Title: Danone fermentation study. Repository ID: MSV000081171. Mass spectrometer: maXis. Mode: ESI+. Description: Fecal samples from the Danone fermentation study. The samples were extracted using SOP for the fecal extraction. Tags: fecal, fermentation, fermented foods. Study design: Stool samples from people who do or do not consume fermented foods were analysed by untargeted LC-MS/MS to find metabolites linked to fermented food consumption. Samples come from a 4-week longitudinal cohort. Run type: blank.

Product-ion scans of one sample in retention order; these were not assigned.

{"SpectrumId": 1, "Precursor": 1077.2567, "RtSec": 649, "mz_values": [175.133, 337.109, 795.511, 912.659, 1066.234, 1073.238, 1073.750, 1074.254, 1074.319, 1074.766, 1075.281, 1075.410, 1075.730, 1077.246], "intensity_values": [50, 44, 29, 44, 28, 35, 48, 84, 28, 91, 74, 29, 326, 999]}

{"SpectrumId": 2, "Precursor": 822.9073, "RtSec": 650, "mz_values": [81.032, 87.039, 445.278, 525.353, 563.385, 802.906, 803.225, 819.611, 820.231, 820.578, 820.908, 820.981, 821.246, 822.905], "intensity_values": [119, 104, 110, 103, 156, 112, 114, 108, 383, 398, 724, 103, 163, 999]}

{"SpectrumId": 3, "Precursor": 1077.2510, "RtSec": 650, "mz_values": [87.044, 505.322, 621.427, 737.419, 959.628, 1053.216, 1073.244, 1073.755, 1074.259, 1074.771, 1075.271, 1075.577, 1075.734, 1077.248], "intensity_values": [42, 33, 24, 25, 28, 25, 64, 59, 108, 73, 85, 25, 208, 999]}

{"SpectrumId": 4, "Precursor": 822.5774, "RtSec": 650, "mz_values": [87.045, 337.107, 380.756, 447.294, 615.582, 795.544, 796.542, 803.230, 819.559, 820.244, 820.584, 820.912, 821.076, 822.567], "intensity_values": [130, 117, 82, 77, 87, 113, 85, 137, 85, 230, 280, 329, 101, 999]}

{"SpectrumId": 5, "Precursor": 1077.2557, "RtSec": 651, "mz_values": [226.952, 365.128, 503.319, 737.499, 853.599, 918.977, 1073.735, 1074.267, 1074.325, 1074.777, 1075.000, 1075.282, 1075.726, 1077.252], "intensity_values": [22, 33, 26, 23, 28, 22, 29, 58, 23, 120, 22, 72, 133, 999]}

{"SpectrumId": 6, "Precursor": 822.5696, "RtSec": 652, "mz_values": [99.079, 157.118, 380.250, 438.281, 496.828, 503.320, 554.369, 583.392, 661.454, 725.841, 820.233, 820.582, 820.913, 822.569], "intensity_values": [63, 61, 50, 48, 93, 70, 77, 48, 76, 52, 60, 171, 165, 999]}

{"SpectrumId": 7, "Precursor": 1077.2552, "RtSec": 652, "mz_values": [197.120, 226.948, 505.332, 738.501, 795.548, 853.601, 911.626, 1073.249, 1073.754, 1074.264, 1074.767, 1075.274, 1075.736, 1077.254], "intensity_values": [22, 33, 22, 31, 38, 34, 32, 44, 23, 106, 117, 92, 198, 999]}

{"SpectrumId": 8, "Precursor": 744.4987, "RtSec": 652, "mz_values": [87.043, 445.245, 496.835, 582.360, 725.143, 725.499, 725.835, 726.168, 726.496, 738.955, 741.999, 742.490, 742.840, 744.495], "intensity_values": [237, 108, 119, 108, 111, 810, 640, 416, 152, 114, 116, 194, 426, 999]}

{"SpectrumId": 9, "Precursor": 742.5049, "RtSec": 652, "mz_values": [87.042, 115.075, 158.966, 203.124, 267.186, 315.197, 337.105, 724.253, 738.754, 739.251, 740.246, 740.496, 740.870, 742.514], "intensity_values": [385, 467, 377, 410, 352, 336, 598, 500, 999, 672, 410, 393, 565, 614]}

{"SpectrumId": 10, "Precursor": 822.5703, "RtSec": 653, "mz_values": [87.043, 117.092, 215.149, 337.103, 525.849, 615.581, 795.554, 819.899, 820.261, 820.563, 820.773, 820.909, 821.052, 822.568], "intensity_values": [44, 53, 41, 87, 49, 44, 50, 51, 74, 154, 39, 136, 56, 999]}

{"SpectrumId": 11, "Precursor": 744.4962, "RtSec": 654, "mz_values": [81.033, 87.044, 200.120, 365.132, 616.581, 725.502, 725.833, 726.168, 726.505, 741.190, 741.998, 742.509, 742.836, 744.497], "intensity_values": [64, 74, 101, 77, 47, 289, 508, 208, 101, 68, 82, 307, 209, 999]}

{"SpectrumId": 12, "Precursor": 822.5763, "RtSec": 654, "mz_values": [99.080, 117.091, 175.134, 267.171, 467.304, 505.332, 525.360, 725.495, 819.940, 820.238, 820.579, 820.911, 821.062, 822.570], "intensity_values": [36, 65, 32, 36, 35, 35, 43, 38, 39, 47, 170, 130, 54, 999]}

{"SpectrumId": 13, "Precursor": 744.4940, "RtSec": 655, "mz_values": [87.043, 200.121, 261.169, 337.109, 362.925, 725.496, 725.833, 726.169, 726.501, 726.833, 741.204, 742.504, 742.839, 744.498], "intensity_values": [270, 56, 73, 49, 52, 513, 523, 150, 91, 70, 111, 300, 246, 999]}

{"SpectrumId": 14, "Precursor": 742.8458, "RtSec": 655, "mz_values": [139.073, 186.123, 261.169, 365.138, 471.337, 545.368, 724.814, 725.493, 725.837, 739.527, 740.517, 740.858, 741.195, 742.842], "intensity_values": [253, 302, 269, 335, 247, 346, 318, 758, 620, 368, 637, 340, 648, 999]}

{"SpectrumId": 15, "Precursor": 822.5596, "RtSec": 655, "mz_values": [99.075, 117.089, 175.135, 337.110, 438.290, 467.803, 679.454, 737.508, 819.267, 819.914, 820.233, 820.589, 820.917, 822.570], "intensity_values": [45, 41, 35, 40, 35, 37, 41, 36, 46, 37, 64, 153, 222, 999]}

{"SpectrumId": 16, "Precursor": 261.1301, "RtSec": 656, "mz_values": [136.997, 144.979, 261.130], "intensity_values": [43, 34, 999]}

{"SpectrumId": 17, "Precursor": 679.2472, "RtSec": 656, "mz_values": [226.949, 337.106, 338.109, 365.069, 365.137, 366.141, 389.271, 495.273, 631.396, 641.430, 641.952, 663.458, 675.948, 677.412], "intensity_values": [28, 427, 115, 25, 999, 223, 20, 15, 34, 17, 19, 49, 25, 135]}

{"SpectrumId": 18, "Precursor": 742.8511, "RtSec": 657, "mz_values": [81.032, 87.044, 117.088, 229.142, 261.177, 287.185, 316.205, 353.897, 689.132, 725.503, 725.824, 739.509, 740.575, 741.206], "intensity_values": [357, 438, 414, 447, 723, 463, 366, 536, 357, 926, 707, 999, 398, 788]}

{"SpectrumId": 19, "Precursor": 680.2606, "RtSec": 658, "mz_values": [183.210, 226.954, 337.107, 338.109, 365.136, 366.139, 367.138, 368.141, 416.278, 554.378, 631.404, 677.411, 677.479, 678.405], "intensity_values": [12, 15, 405, 72, 999, 226, 31, 12, 19, 26, 20, 120, 18, 43]}

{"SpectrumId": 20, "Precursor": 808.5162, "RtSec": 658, "mz_values": [87.044, 203.131, 335.920, 505.329, 517.315, 525.241, 526.260, 527.270, 528.266, 706.519, 790.590, 805.537, 806.526, 808.516], "intensity_values": [144, 110, 90, 144, 99, 95, 999, 165, 201, 95, 95, 485, 237, 782]}

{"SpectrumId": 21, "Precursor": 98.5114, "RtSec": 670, "mz_values": [74.938, 77.997, 80.958, 80.973, 86.007, 87.004, 88.005, 90.946, 96.009], "intensity_values": [40, 44, 27, 38, 26, 998, 109, 108, 999]}

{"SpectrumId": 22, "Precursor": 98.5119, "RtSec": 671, "mz_values": [77.999, 80.973, 86.007, 86.971, 87.004, 87.111, 88.004, 90.947, 92.024, 96.009, 97.011], "intensity_values": [90, 65, 74, 31, 999, 29, 75, 71, 20, 778, 225]}

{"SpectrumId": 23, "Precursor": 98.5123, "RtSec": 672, "mz_values": [74.952, 77.998, 78.995, 80.965, 82.950, 86.008, 87.004, 87.063, 88.008, 88.024, 90.947, 96.008, 97.007], "intensity_values": [37, 85, 48, 41, 27, 113, 999, 27, 43, 48, 231, 727, 70]}

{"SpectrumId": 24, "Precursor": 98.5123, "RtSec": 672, "mz_values": [74.952, 77.998, 86.955, 87.004, 88.006, 90.949, 95.007, 95.986, 96.010, 97.009], "intensity_values": [39, 84, 36, 999, 57, 25, 29, 37, 771, 234]}

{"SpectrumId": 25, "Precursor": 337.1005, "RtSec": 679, "mz_values": [98.987, 198.889, 244.871, 250.882, 288.882, 295.870, 296.878, 309.353, 312.837, 313.894, 329.843, 330.845, 335.146, 337.104], "intensity_values": [33, 11, 14, 23, 17, 13, 20, 11, 75, 11, 14, 137, 11, 999]}

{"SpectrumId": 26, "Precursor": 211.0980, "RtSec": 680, "mz_values": [77.038, 89.059, 105.032, 135.120, 149.060, 152.954, 155.112, 155.979, 160.992, 169.909, 170.913, 188.925, 195.123, 204.959], "intensity_values": [38, 45, 363, 49, 999, 65, 54, 58, 44, 56, 206, 197, 45, 51]}

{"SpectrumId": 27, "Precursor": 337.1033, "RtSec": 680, "mz_values": [98.984, 194.866, 201.046, 242.859, 250.882, 288.857, 295.694, 297.877, 312.835, 312.875, 322.833, 330.847, 331.850, 337.105], "intensity_values": [32, 13, 10, 12, 15, 11, 11, 12, 35, 10, 15, 109, 21, 999]}

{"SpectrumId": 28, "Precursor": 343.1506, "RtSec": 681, "mz_values": [105.033, 106.038, 149.040, 149.065, 163.075, 164.080, 229.029, 241.849, 243.930, 250.252, 286.878, 296.870, 315.880, 328.902], "intensity_values": [129, 23, 18, 21, 999, 122, 19, 27, 18, 27, 21, 19, 23, 20]}

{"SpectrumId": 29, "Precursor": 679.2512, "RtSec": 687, "mz_values": [141.091, 337.104, 365.136, 366.146, 568.892, 577.580, 578.433, 586.849, 590.753, 592.003, 610.747, 625.808, 644.153, 647.705], "intensity_values": [76, 322, 999, 120, 91, 97, 76, 103, 70, 94, 103, 88, 73, 82]}

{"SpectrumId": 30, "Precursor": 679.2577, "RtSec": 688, "mz_values": [98.983, 239.161, 337.103, 365.136, 365.390, 366.146, 426.785, 481.911, 493.658, 551.331, 569.143, 577.758, 604.170, 654.760], "intensity_values": [51, 62, 340, 999, 57, 117, 73, 60, 71, 53, 68, 53, 60, 62]}

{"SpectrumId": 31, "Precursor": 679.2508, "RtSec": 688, "mz_values": [233.089, 314.734, 337.107, 338.102, 365.137, 366.141, 399.473, 412.819, 450.792, 521.219, 549.740, 603.000, 615.401, 638.744], "intensity_values": [55, 48, 341, 125, 999, 132, 45, 53, 52, 53, 43, 52, 53, 48]}

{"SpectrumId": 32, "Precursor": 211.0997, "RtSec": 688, "mz_values": [105.032, 106.039, 149.060, 150.064, 170.913, 175.113, 178.998, 186.932, 188.922, 189.948, 193.904, 194.007, 199.054, 211.098], "intensity_values": [749, 67, 999, 110, 102, 64, 78, 62, 169, 83, 62, 99, 99, 70]}

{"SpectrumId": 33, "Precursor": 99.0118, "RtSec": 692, "mz_values": [78.002, 80.974, 87.004, 90.945, 96.009, 99.013], "intensity_values": [188, 342, 988, 127, 999, 105]}

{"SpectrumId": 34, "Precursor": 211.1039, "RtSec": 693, "mz_values": [89.058, 105.033, 131.975, 143.995, 145.093, 149.017, 149.060, 150.063, 163.003, 163.028, 188.929, 189.001, 190.955, 193.931], "intensity_values": [61, 476, 27, 61, 33, 37, 999, 109, 27, 28, 62, 28, 36, 54]}

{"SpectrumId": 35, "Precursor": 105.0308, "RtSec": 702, "mz_values": [77.038, 78.040, 95.048, 105.033], "intensity_values": [208, 53, 169, 999]}

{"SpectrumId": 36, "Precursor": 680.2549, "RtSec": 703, "mz_values": [334.098, 337.107, 338.108, 365.138, 366.139, 467.013, 560.425, 562.849, 587.264, 614.009, 614.206, 635.323, 637.655, 638.749], "intensity_values": [47, 707, 77, 999, 213, 46, 43, 64, 33, 46, 36, 40, 35, 32]}

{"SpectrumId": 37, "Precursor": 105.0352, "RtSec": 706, "mz_values": [77.038, 105.034], "intensity_values": [103, 999]}

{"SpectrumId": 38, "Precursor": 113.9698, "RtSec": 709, "mz_values": [90.948, 95.057, 100.942, 108.962, 109.966], "intensity_values": [999, 74, 408, 66, 148]}

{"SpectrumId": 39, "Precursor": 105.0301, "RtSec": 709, "mz_values": [77.038, 95.049, 99.000, 105.033], "intensity_values": [159, 151, 38, 999]}

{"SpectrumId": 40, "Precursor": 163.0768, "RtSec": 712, "mz_values": [102.973, 105.033, 127.076, 138.990, 163.076], "intensity_values": [68, 442, 74, 68, 999]}

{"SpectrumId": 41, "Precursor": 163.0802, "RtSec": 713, "mz_values": [77.038, 105.003, 105.033, 117.980, 127.976, 140.971, 161.007], "intensity_values": [113, 71, 999, 84, 92, 109, 71]}

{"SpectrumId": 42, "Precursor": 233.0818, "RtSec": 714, "mz_values": [95.049, 105.034, 161.000, 163.079, 173.994, 177.980, 196.927, 197.012, 201.870, 210.930, 215.021, 226.970, 228.951, 233.078], "intensity_values": [42, 176, 37, 42, 35, 55, 42, 55, 46, 39, 52, 37, 51, 999]}

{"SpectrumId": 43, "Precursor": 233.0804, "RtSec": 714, "mz_values": [105.034, 155.001, 161.915, 163.075, 172.956, 179.004, 182.030, 197.013, 208.934, 209.057, 211.940, 215.004, 215.021, 233.078], "intensity_values": [155, 22, 32, 28, 25, 23, 25, 52, 26, 44, 101, 32, 28, 999]}

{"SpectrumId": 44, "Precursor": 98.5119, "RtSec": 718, "mz_values": [87.004, 90.043, 96.010, 97.010], "intensity_values": [999, 137, 662, 110]}

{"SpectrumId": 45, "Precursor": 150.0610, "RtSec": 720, "mz_values": [105.034, 106.035, 107.066, 120.045, 132.008, 150.065], "intensity_values": [506, 64, 49, 84, 79, 999]}

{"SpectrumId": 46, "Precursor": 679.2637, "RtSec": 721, "mz_values": [150.059, 211.041, 284.042, 298.829, 337.104, 338.101, 365.138, 366.140, 367.149, 451.054, 463.324, 549.240, 600.660, 647.032], "intensity_values": [32, 37, 41, 37, 616, 101, 999, 190, 72, 39, 41, 40, 35, 41]}

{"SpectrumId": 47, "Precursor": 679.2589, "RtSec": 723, "mz_values": [163.073, 336.901, 337.105, 338.109, 365.135, 366.086, 366.140, 367.143, 530.354, 565.845, 579.860, 596.389, 599.738, 607.387], "intensity_values": [37, 23, 459, 107, 999, 40, 250, 41, 22, 40, 27, 30, 28, 25]}

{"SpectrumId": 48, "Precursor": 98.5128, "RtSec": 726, "mz_values": [80.974, 86.985, 87.004, 87.996, 90.948, 96.009, 97.001], "intensity_values": [86, 74, 511, 80, 58, 999, 58]}

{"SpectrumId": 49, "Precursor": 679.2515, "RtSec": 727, "mz_values": [105.033, 311.268, 337.107, 338.110, 365.137, 366.138, 367.140, 383.149, 457.851, 469.942, 534.777, 582.292, 622.383, 643.829], "intensity_values": [40, 23, 277, 134, 999, 151, 26, 35, 23, 22, 26, 26, 29, 30]}

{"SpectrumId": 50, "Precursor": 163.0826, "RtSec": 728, "mz_values": [97.971, 105.034, 106.034, 106.995, 115.007, 117.977, 119.008, 135.119, 140.976, 147.978], "intensity_values": [234, 999, 186, 145, 145, 186, 186, 227, 131, 220]}

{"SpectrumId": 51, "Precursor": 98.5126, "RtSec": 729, "mz_values": [77.996, 87.004, 88.005, 90.949, 92.964, 96.010], "intensity_values": [70, 913, 47, 103, 56, 999]}

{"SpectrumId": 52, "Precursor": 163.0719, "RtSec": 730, "mz_values": [81.031, 105.033, 105.120, 106.938, 130.967, 136.988, 139.983, 148.071], "intensity_values": [88, 999, 54, 78, 61, 81, 74, 88]}

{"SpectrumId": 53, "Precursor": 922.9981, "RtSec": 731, "mz_values": [185.950, 229.918, 245.934, 247.932, 321.932, 337.953, 543.955, 545.953, 565.965, 566.958, 677.978, 678.960, 789.987, 791.001], "intensity_values": [99, 119, 122, 180, 209, 139, 96, 134, 195, 102, 826, 116, 999, 95]}

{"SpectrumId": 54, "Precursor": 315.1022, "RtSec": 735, "mz_values": [105.032, 149.059, 150.061], "intensity_values": [116, 999, 105]}

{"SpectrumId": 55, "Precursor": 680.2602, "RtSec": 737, "mz_values": [149.055, 206.789, 302.242, 337.050, 337.106, 338.106, 364.061, 365.137, 366.142, 424.137, 468.818, 498.924, 534.915, 668.584], "intensity_values": [32, 45, 39, 47, 516, 69, 39, 999, 336, 33, 37, 34, 40, 33]}

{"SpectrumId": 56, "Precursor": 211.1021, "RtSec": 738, "mz_values": [84.958, 105.034, 133.062, 149.059, 149.894, 150.062, 176.946, 179.072, 180.913, 181.963, 193.935, 201.929, 203.943, 206.941], "intensity_values": [44, 423, 31, 999, 42, 129, 60, 42, 39, 52, 35, 45, 33, 37]}

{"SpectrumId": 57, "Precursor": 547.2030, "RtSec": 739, "mz_values": [154.943, 174.132, 232.000, 233.080, 233.750, 269.272, 337.060, 337.104, 338.113, 425.981, 462.360, 504.492, 526.118, 526.992], "intensity_values": [55, 70, 49, 239, 59, 56, 117, 999, 134, 52, 52, 47, 52, 78]}

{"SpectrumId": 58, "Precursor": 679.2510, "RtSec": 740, "mz_values": [149.061, 233.071, 337.104, 338.109, 339.113, 357.822, 364.443, 365.098, 365.136, 366.141, 367.144, 392.808, 521.555, 635.928], "intensity_values": [35, 27, 559, 52, 44, 33, 28, 76, 999, 131, 80, 28, 44, 36]}

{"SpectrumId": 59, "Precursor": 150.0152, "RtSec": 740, "mz_values": [85.029, 89.061, 105.032, 105.962, 106.023, 106.042, 122.017, 130.909, 131.934, 132.002, 150.018], "intensity_values": [52, 58, 999, 52, 71, 99, 58, 104, 74, 82, 104]}

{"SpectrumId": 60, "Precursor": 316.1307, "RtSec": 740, "mz_values": [105.033, 149.060, 150.064], "intensity_values": [115, 999, 113]}

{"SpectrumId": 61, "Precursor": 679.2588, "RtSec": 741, "mz_values": [336.984, 337.106, 338.102, 338.897, 365.013, 365.068, 365.137, 366.138, 367.143, 379.762, 409.065, 467.015, 540.752, 630.032], "intensity_values": [21, 544, 28, 22, 23, 26, 999, 145, 53, 26, 25, 24, 22, 33]}

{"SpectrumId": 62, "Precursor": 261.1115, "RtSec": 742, "mz_values": [125.099, 135.079, 149.054, 168.906, 180.961, 198.969, 215.032, 218.012, 219.930, 238.916, 242.919, 249.074, 261.112], "intensity_values": [94, 67, 74, 110, 114, 60, 67, 53, 97, 67, 74, 70, 999]}

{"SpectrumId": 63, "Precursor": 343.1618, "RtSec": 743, "mz_values": [77.044, 105.034, 106.040, 149.063, 154.940, 163.043, 163.075, 164.077, 206.935, 213.057, 279.882, 283.053, 308.347, 318.890], "intensity_values": [28, 295, 30, 54, 20, 59, 999, 177, 22, 19, 26, 32, 23, 22]}

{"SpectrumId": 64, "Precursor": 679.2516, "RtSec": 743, "mz_values": [259.206, 337.108, 338.113, 356.162, 364.948, 365.074, 365.137, 366.138, 367.143, 491.216, 582.015, 591.819, 593.848, 621.107], "intensity_values": [24, 435, 75, 27, 25, 47, 999, 179, 32, 25, 27, 27, 27, 34]}

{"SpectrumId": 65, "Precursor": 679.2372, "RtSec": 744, "mz_values": [337.103, 338.110, 365.136, 366.137, 367.126, 414.867, 494.718, 511.415, 522.930, 530.809, 533.352, 550.477, 611.411, 630.682], "intensity_values": [311, 80, 999, 178, 30, 21, 26, 31, 22, 21, 21, 21, 23, 25]}

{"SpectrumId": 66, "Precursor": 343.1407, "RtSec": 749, "mz_values": [105.033, 106.038, 146.119, 149.057, 163.028, 163.075, 164.078, 171.072, 220.986, 279.077, 283.020, 284.934, 287.902, 318.386], "intensity_values": [318, 21, 20, 24, 27, 999, 103, 23, 22, 22, 42, 27, 32, 19]}

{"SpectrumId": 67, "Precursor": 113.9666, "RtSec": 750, "mz_values": [90.002, 90.948, 100.943, 108.956, 113.963], "intensity_values": [80, 999, 174, 223, 798]}

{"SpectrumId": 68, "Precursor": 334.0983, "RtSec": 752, "mz_values": [105.033, 106.038, 149.060, 150.042, 150.064, 151.068, 215.016, 217.027, 233.075, 238.164, 239.893, 266.893, 268.849, 270.048], "intensity_values": [85, 26, 999, 13, 155, 19, 17, 12, 19, 16, 15, 14, 18, 20]}

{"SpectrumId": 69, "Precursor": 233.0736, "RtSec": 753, "mz_values": [105.035, 121.099, 132.952, 149.009, 159.969, 161.996, 162.967, 168.943, 179.003, 184.009, 203.940, 208.095, 209.067, 214.994], "intensity_values": [999, 327, 363, 490, 490, 418, 763, 436, 945, 454, 382, 363, 890, 345]}

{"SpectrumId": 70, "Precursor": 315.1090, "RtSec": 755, "mz_values": [95.048, 105.034, 149.059, 150.063], "intensity_values": [10, 106, 999, 100]}

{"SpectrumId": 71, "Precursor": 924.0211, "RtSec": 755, "mz_values": [249.928, 250.912, 321.930, 339.939, 453.949, 454.934, 545.968, 565.957, 677.972, 789.991, 790.997, 921.885, 922.010, 924.021], "intensity_values": [18, 27, 26, 13, 16, 16, 14, 47, 76, 101, 23, 36, 999, 35]}

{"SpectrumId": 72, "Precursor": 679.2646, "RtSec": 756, "mz_values": [105.032, 110.021, 164.077, 337.104, 338.109, 365.136, 366.143, 367.143, 502.804, 511.904, 568.462, 591.218, 595.930, 608.746], "intensity_values": [26, 26, 33, 526, 177, 999, 254, 67, 29, 26, 30, 40, 28, 25]}

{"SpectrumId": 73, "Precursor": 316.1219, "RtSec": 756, "mz_values": [95.048, 105.034, 149.059, 150.062, 151.061, 203.967], "intensity_values": [12, 141, 999, 122, 10, 12]}

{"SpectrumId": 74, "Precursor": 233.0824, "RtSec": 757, "mz_values": [105.032, 128.961, 133.080, 134.973, 136.933, 179.003, 197.017, 200.055, 201.929, 209.067, 211.826, 215.013, 217.024, 218.066], "intensity_values": [934, 280, 233, 280, 318, 383, 280, 299, 177, 999, 252, 280, 252, 616]}

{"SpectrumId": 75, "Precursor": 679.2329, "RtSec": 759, "mz_values": [115.041, 145.054, 190.858, 208.051, 262.884, 337.104, 338.107, 355.112, 365.135, 366.137, 391.076, 514.040, 530.490, 554.374], "intensity_values": [28, 27, 34, 27, 28, 605, 79, 32, 999, 281, 30, 30, 30, 30]}

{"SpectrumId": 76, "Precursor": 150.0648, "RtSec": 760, "mz_values": [77.039, 105.035, 106.037, 107.929, 110.005, 132.937, 150.065], "intensity_values": [70, 999, 147, 99, 118, 61, 788]}

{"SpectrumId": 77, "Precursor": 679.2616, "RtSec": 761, "mz_values": [95.958, 175.839, 337.104, 338.108, 345.217, 365.139, 366.140, 367.146, 495.059, 543.272, 560.950, 582.605, 657.319, 671.107], "intensity_values": [23, 25, 765, 155, 35, 999, 252, 45, 28, 35, 34, 56, 42, 27]}

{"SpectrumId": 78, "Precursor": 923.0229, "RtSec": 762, "mz_values": [229.922, 247.934, 319.935, 321.925, 433.942, 453.949, 543.964, 545.947, 565.955, 677.977, 678.977, 789.993, 791.001, 923.016], "intensity_values": [94, 112, 98, 97, 101, 55, 69, 55, 183, 356, 113, 631, 69, 999]}

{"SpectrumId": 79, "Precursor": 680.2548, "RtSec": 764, "mz_values": [178.004, 336.940, 337.105, 338.106, 365.138, 366.142, 367.146, 440.006, 517.794, 577.885, 587.834, 592.957, 626.881, 650.090], "intensity_values": [22, 23, 489, 81, 999, 270, 65, 22, 23, 28, 22, 35, 23, 24]}

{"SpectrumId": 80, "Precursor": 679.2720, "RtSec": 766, "mz_values": [145.050, 235.039, 337.105, 338.113, 363.750, 365.135, 366.136, 366.285, 367.153, 368.137, 499.968, 608.744, 609.205, 645.514], "intensity_values": [39, 34, 797, 182, 42, 999, 229, 37, 52, 42, 38, 33, 34, 46]}

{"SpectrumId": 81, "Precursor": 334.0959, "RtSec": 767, "mz_values": [77.037, 105.032, 149.059, 149.094, 150.062, 160.993, 179.003, 197.014, 204.931, 215.027, 267.906, 306.930, 311.891, 312.943], "intensity_values": [21, 106, 999, 18, 196, 25, 25, 29, 34, 25, 20, 22, 21, 18]}

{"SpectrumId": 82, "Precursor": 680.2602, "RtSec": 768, "mz_values": [169.124, 179.003, 243.058, 243.089, 331.371, 337.107, 338.107, 365.070, 365.136, 366.138, 437.904, 494.747, 514.476, 593.491], "intensity_values": [27, 23, 31, 28, 27, 528, 71, 26, 999, 187, 35, 28, 24, 28]}

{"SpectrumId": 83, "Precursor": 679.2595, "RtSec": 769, "mz_values": [117.054, 335.375, 337.104, 338.111, 354.768, 365.137, 366.138, 367.138, 487.925, 504.852, 531.993, 541.318, 565.144, 638.569], "intensity_values": [37, 36, 756, 105, 42, 999, 348, 68, 36, 35, 33, 35, 43, 35]}

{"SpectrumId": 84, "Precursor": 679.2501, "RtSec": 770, "mz_values": [291.121, 337.061, 337.105, 338.110, 352.975, 365.053, 365.136, 366.144, 367.114, 367.146, 368.139, 558.956, 647.171, 648.032], "intensity_values": [19, 44, 547, 172, 20, 26, 999, 189, 33, 24, 23, 20, 21, 30]}

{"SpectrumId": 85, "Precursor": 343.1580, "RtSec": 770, "mz_values": [91.050, 105.033, 128.915, 143.104, 149.058, 163.076, 164.045, 164.079, 164.138, 165.017, 222.945, 283.035, 285.031, 316.053], "intensity_values": [21, 281, 23, 16, 26, 999, 17, 160, 16, 17, 21, 26, 20, 16]}

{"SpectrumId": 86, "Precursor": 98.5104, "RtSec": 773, "mz_values": [87.005, 96.007, 97.006], "intensity_values": [999, 124, 211]}

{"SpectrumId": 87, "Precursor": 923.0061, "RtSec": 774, "mz_values": [229.924, 247.931, 299.927, 319.944, 321.933, 453.952, 543.959, 545.962, 563.965, 565.968, 677.979, 789.990, 790.993, 923.017], "intensity_values": [86, 124, 70, 66, 84, 141, 86, 93, 111, 157, 525, 569, 106, 999]}

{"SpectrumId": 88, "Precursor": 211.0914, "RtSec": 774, "mz_values": [76.897, 95.046, 105.032, 115.943, 145.951, 149.059, 150.064, 151.108, 162.995, 172.949, 175.002, 195.978, 211.094], "intensity_values": [38, 26, 518, 21, 19, 999, 122, 29, 21, 37, 37, 58, 95]}

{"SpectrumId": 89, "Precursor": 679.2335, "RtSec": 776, "mz_values": [98.993, 233.836, 239.878, 337.104, 338.111, 365.017, 365.137, 366.138, 399.083, 426.990, 428.078, 576.903, 589.465, 594.859], "intensity_values": [31, 27, 30, 355, 146, 34, 999, 136, 32, 26, 30, 31, 29, 42]}

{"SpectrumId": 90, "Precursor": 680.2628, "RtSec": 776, "mz_values": [195.169, 337.104, 338.110, 365.136, 366.140, 367.137, 403.452, 430.197, 455.846, 492.880, 580.768, 592.687, 609.893, 659.720], "intensity_values": [19, 461, 107, 999, 191, 51, 18, 24, 18, 20, 18, 20, 22, 23]}

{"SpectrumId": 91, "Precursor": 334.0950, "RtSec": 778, "mz_values": [105.033, 134.959, 149.059, 150.062, 151.070, 197.014, 215.017, 216.003, 267.891, 269.864, 310.862, 315.193, 316.115, 334.095], "intensity_values": [52, 14, 999, 191, 25, 26, 23, 18, 23, 16, 16, 15, 14, 64]}

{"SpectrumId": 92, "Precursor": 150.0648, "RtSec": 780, "mz_values": [99.005, 100.874, 104.012, 105.033, 106.035, 109.067, 118.912, 127.009, 133.065, 138.031, 140.948, 145.047, 150.063], "intensity_values": [44, 38, 51, 999, 61, 55, 38, 48, 38, 40, 67, 50, 793]}
